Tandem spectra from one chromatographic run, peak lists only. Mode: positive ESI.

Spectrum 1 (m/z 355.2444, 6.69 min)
strong (>30%): 97.043 136.107 155.099 302.214

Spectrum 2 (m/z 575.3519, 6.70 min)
strong (>30%): 129.983 156.951 217.126 224.102 235.083 247.870 251.120 284.133 329.238 343.132 351.395 359.265 374.027 391.696 393.194 442.393 459.269 464.225 474.802 495.814 507.600 514.320 515.400 516.335 519.279 519.313 538.172 539.771 553.881 570.889 572.493 572.712
medium (5-30%): 293.129 468.803 530.311 567.281

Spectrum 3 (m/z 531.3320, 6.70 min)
strong (>30%): 104.998 123.936 128.955 129.983 133.083 158.964 184.883 207.136 214.122 221.065 228.001 228.091 229.002 242.141 279.213 290.230 311.255 315.907 330.254 342.267 349.182 361.229 384.182 414.015 418.745 438.946 459.725 470.273 475.254 484.688 497.247 508.663 513.896 520.763 528.269 529.376

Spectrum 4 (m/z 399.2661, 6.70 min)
strong (>30%): 111.037 128.957 131.081 156.981 175.033 190.914 194.845 218.957 233.147 250.991 273.161 283.107 283.259 297.164 310.322 315.186 356.186 395.673 395.740 397.273

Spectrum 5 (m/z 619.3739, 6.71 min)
strong (>30%): 107.966 144.924 158.967 234.870 268.135 273.161 286.995 299.160 301.143 309.212 341.207 343.210 371.153 382.834 385.178 405.298 445.134 509.251 536.212 546.650 553.099 554.897 567.807 617.395
medium (5-30%): 291.228 390.917 505.329

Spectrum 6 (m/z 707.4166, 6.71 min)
strong (>30%): 151.002 173.056 193.085 226.956 229.147 238.111 276.927 281.178 325.264 329.234 354.078 357.190 367.184 371.142 371.180 385.197 399.180 421.164 454.823 469.354 483.217 502.113 517.435 520.876 524.781 555.845 561.428 563.500 607.780 631.358 647.441 661.471 677.428 705.433 705.531 705.677

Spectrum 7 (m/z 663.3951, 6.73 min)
strong (>30%): 123.120 128.957 157.098 158.957 237.148 251.041 264.168 311.009 311.294 312.876 315.232 339.152 348.123 355.274 371.165 375.159 376.258 377.062 387.145 438.200 441.255 444.287 467.115 492.518 499.286 549.991 576.418 587.846 595.256 603.348 621.045 628.546 645.589 648.008 660.827 660.975

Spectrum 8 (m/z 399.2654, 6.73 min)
strong (>30%): 131.962 164.836 231.182 259.121 283.268 295.184 311.292 312.295 340.351 359.197

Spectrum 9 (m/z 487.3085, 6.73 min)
strong (>30%): 148.872 151.105 212.802 251.177 271.122 293.167 294.118 305.152 371.073 378.187 383.052 385.174 391.747 448.209 485.197

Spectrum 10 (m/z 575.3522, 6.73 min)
strong (>30%): 140.064 165.829 173.074 181.948 193.051 213.011 215.128 266.174 269.855 270.146 282.201 293.191 301.146 324.216 333.262 336.182 351.201 357.160 369.231 389.172 425.389 439.084 452.483 458.275 463.261 464.221 467.352 495.163 516.326 571.203 572.307 573.231 573.417
medium (5-30%): 367.692

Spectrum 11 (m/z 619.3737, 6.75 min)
strong (>30%): 128.057 185.002 192.930 227.166 230.154 282.779 287.153 291.116 304.165 311.287 312.070 313.186 336.887 338.910 361.256 367.360 377.213 380.303 396.005 436.789 441.276 466.397 467.279 472.767 493.318 497.229 524.439 577.542 585.865 599.586 610.256 611.441 617.089 617.430 617.477 619.369

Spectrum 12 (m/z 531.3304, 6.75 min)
strong (>30%): 107.961 119.079 133.030 171.007 179.999 227.028 269.045 291.170 296.739 308.890 311.909 329.228 333.117 371.288 411.843 465.852 485.372 514.208 517.299 529.368 529.402

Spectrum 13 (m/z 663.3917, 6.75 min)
strong (>30%): 121.105 132.984 162.938 184.105 189.159 221.148 227.220 243.932 268.142 282.880 303.933 311.252 311.311 321.685 323.189 326.155 335.078 349.168 361.180 364.144 370.039 374.281 378.222 385.272 453.161 488.829 489.767 521.813 525.315 531.160 552.355 563.269 576.423 602.366 624.148 660.597

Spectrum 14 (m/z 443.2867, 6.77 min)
strong (>30%): 105.070 123.045 129.986 182.126 184.886 185.054 189.085 209.034 222.874 235.062 281.042 308.153 311.287 377.089 410.484 440.654
medium (5-30%): 271.837 340.106

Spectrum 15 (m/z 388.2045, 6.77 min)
strong (>30%): 122.091 132.961 136.114 148.128 152.063 155.069 155.146 158.097 166.124 242.157 276.120 277.117 328.228 348.206 385.299
medium (5-30%): 125.069 149.024 149.094 159.208 167.109 172.000 184.883 198.804 216.095 270.824 277.311 296.331 323.196 327.169 345.149 369.262

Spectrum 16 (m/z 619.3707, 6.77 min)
strong (>30%): 152.083 179.066 225.140 263.981 268.191 299.316 301.126 318.182 320.868 326.273 327.083 329.264 361.131 366.194 385.174 388.242 450.323 464.822 482.654 496.542 497.349 499.967 521.322 531.665 546.194 576.237 585.398 585.986 614.393 615.069 616.674 617.460
medium (5-30%): 464.852 563.553

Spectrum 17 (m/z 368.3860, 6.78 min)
strong (>30%): 95.085 105.072 107.086 118.065 121.102 125.057 126.074 134.090 146.062 148.109 149.113 166.123 167.105 176.107 194.120 212.127 230.142 293.096
medium (5-30%): 96.040 119.036 131.081 132.086 138.027 141.074 161.132 195.120 212.106 241.084 259.137 262.131 267.087 293.297 302.208 313.147 322.228 324.328

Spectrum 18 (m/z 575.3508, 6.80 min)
strong (>30%): 155.087 176.154 184.894 194.109 206.135 263.166 274.927 281.089 302.214 329.293 371.161 372.147 373.165 377.228 385.166 389.211 403.198 406.084 407.156 429.294 439.781 460.169 487.818 504.261 505.365 516.205 517.317 539.415 566.424 567.025 568.533 571.127 572.402 573.312 573.374 573.431

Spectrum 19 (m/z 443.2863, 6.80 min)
strong (>30%): 160.148 195.059 201.038 205.085 209.863 242.839 263.761 293.044 342.996 385.169 389.302 399.303 405.198 411.367 441.326
medium (5-30%): 368.326

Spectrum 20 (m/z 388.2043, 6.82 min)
strong (>30%): 125.060 134.097 148.108 165.005 167.108 276.118
medium (5-30%): 96.077 100.871 106.059 119.092 121.062 121.103 122.064 131.081 132.943 133.085 161.081 176.101 176.119 187.103 194.123 208.094 213.139 216.105 220.881 243.966 251.041 277.119 292.186 296.331 297.119 309.194 325.336 385.166 386.178 386.362

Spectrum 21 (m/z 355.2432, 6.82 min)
strong (>30%): 112.111 155.144 175.009 183.102 206.052 218.866 231.984
medium (5-30%): 109.098 121.136

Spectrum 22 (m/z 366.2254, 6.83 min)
strong (>30%): 105.066 107.054 125.055 132.079 134.069 149.882 151.073 171.958 194.120 200.860 236.097 279.010 323.948 349.197 359.243
medium (5-30%): 267.321 324.937 324.980 336.836

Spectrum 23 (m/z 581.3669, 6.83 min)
strong (>30%): 107.967 302.210 312.295
medium (5-30%): 130.119 131.070 132.984 141.045 165.133 175.953 184.886 188.800 216.939 217.109 236.165 239.153 262.192 273.184 282.271 288.152 301.143 303.128 303.214 325.138 326.198 329.235 348.053 349.915 357.194 433.178 487.316 507.111 520.314 549.865 578.489 579.372 581.374

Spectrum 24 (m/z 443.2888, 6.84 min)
strong (>30%): 149.028 185.081 201.987 216.901 227.106 237.139 250.966 256.982 266.912 311.290 332.239 359.246 368.330 378.718 384.702 387.274 397.381 425.776 429.380

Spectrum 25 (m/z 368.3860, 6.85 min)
strong (>30%): 133.090 182.091 227.073 259.057 275.184 312.352 319.148 324.317 327.176 366.118
medium (5-30%): 253.846

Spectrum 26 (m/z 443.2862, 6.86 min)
strong (>30%): 95.083 119.084 156.060 161.094 189.096 191.804 192.079 196.956 214.160 219.906 267.084 278.981 299.904 311.111 317.199 318.076 329.668 351.921 355.203 374.751 376.992 383.781 385.408 419.911 439.117
medium (5-30%): 365.440

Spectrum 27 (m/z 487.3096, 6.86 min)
strong (>30%): 134.997 146.057 149.055 150.065 159.045 216.110 217.135 261.152 287.197 300.142 317.231 343.144 345.008 360.428 411.246 419.145 419.182 424.676 444.308 457.007 460.293 484.697 485.276 485.364
medium (5-30%): 453.068

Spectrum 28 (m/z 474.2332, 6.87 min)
strong (>30%): 135.004 144.080 152.007 160.073 174.131 177.114 184.889 185.154 193.123 201.055 202.123 203.137 214.163 227.103 238.140 239.156 261.095 275.128 300.128 339.152 352.160 354.251 355.252 362.153 363.180 391.307 414.246 415.252 455.226 471.350
medium (5-30%): 128.057 186.043 269.996 292.973 414.108

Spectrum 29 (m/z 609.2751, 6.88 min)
strong (>30%): 121.062 133.087 134.999 155.163 184.891 210.862 254.014 270.183 282.281 283.262 302.214 329.246 339.163 345.233 353.689 366.411 374.273 389.160 402.160 441.159 442.322 471.059 549.305 550.303 570.937 585.547 605.927 606.422 607.386
medium (5-30%): 383.173 393.653 549.921

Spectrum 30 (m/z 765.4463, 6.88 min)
strong (>30%): 135.115 174.129 207.073 226.946 252.880 255.816 261.095 285.147 291.999 301.955 313.182 317.199 329.090 353.166 362.918 371.166 382.780 385.162 394.225 397.202 410.766 433.257 438.180 439.142 460.225 474.300 478.182 507.112 516.413 519.048 524.307 534.063 588.034 643.371 763.524 763.570

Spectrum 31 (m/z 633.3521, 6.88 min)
strong (>30%): 129.988 184.892 206.887 239.098 239.242 245.906 271.178 277.921 282.702 287.967 315.204 339.174 346.351 351.149 379.299 385.166 395.206 411.339 450.255 467.171 483.384 515.007 540.178 588.039 611.815 612.066 615.286 631.484
medium (5-30%): 156.941 162.799 391.004

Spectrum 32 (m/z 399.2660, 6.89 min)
strong (>30%): 96.927 111.044 121.972 148.977 154.975 170.017 170.815 233.138 254.151 283.260 296.324 303.728 311.301 319.362 353.263 370.376 392.832 397.302

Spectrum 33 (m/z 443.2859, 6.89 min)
strong (>30%): 133.028 133.108 145.927 148.109 148.924 174.066 179.900 190.849 204.800 214.988 242.101 270.759 287.069 295.246 322.120 333.219 341.697 345.899 350.329 356.284 365.121 379.652 385.889 396.382 396.417 401.254 441.322
medium (5-30%): 196.002 290.173

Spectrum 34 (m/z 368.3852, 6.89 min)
strong (>30%): 98.975 109.098 147.115 152.985 153.063 156.976 173.006 203.177 226.746 285.137 310.308 324.823 337.205
medium (5-30%): 325.831

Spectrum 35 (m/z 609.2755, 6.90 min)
strong (>30%): 102.068 124.078 132.986 138.062 142.938 184.886 196.114 255.224 264.858 273.181 299.033 310.845 315.773 320.879 329.242 359.016 359.228 433.265 447.957 458.335 544.568 551.103 552.674 553.301 572.965 576.409 605.389 606.148 606.354 606.426 607.442 607.496
medium (5-30%): 452.276 604.562

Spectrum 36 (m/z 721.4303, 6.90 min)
strong (>30%): 137.079 226.950 243.866 247.225 265.253 272.895 282.274 288.791 291.123 291.942 346.781 351.186 371.154 385.170 385.201 411.839 433.357 443.423 445.143 466.948 484.141 520.396 537.476 553.179 563.519 574.380 577.523 643.422 657.915 717.558 718.609
medium (5-30%): 250.055 282.070 371.284 525.292 601.488

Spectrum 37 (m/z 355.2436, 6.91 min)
strong (>30%): 107.080 133.101 162.933 173.080 259.143 282.278 314.219 331.198 334.306 353.716
medium (5-30%): 113.074 174.119

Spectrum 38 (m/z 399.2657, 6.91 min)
strong (>30%): 173.077 183.067 184.886 225.155 275.155 283.262 286.119 310.312 313.189 313.334 331.767 332.790 379.171 393.357
medium (5-30%): 262.284

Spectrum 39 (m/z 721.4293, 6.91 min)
strong (>30%): 107.964 133.106 213.113 216.912 221.115 227.220 245.189 246.059 269.859 273.135 293.205 301.133 311.919 357.152 366.133 372.170 374.296 376.193 378.180 380.253 385.175 386.182 411.169 417.395 424.331 491.230 518.155 547.241 551.308 579.294 606.432 641.470 649.412 662.998 685.434 718.502

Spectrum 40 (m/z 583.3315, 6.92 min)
strong (>30%): 129.992 141.950 177.056 199.143 200.108 218.016 224.928 226.955 227.953 236.979 243.941 245.111 257.154 282.274 301.900 311.290 312.306 325.813 366.053 384.249 400.234 404.302 411.847 413.108 447.300 489.450 496.506 508.188 548.340 581.283 581.367 581.480

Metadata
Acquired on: maXis
Method: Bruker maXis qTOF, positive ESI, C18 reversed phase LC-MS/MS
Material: natural product library compound MLS000736497
Run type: standard
Project: NIH Natural Products Library
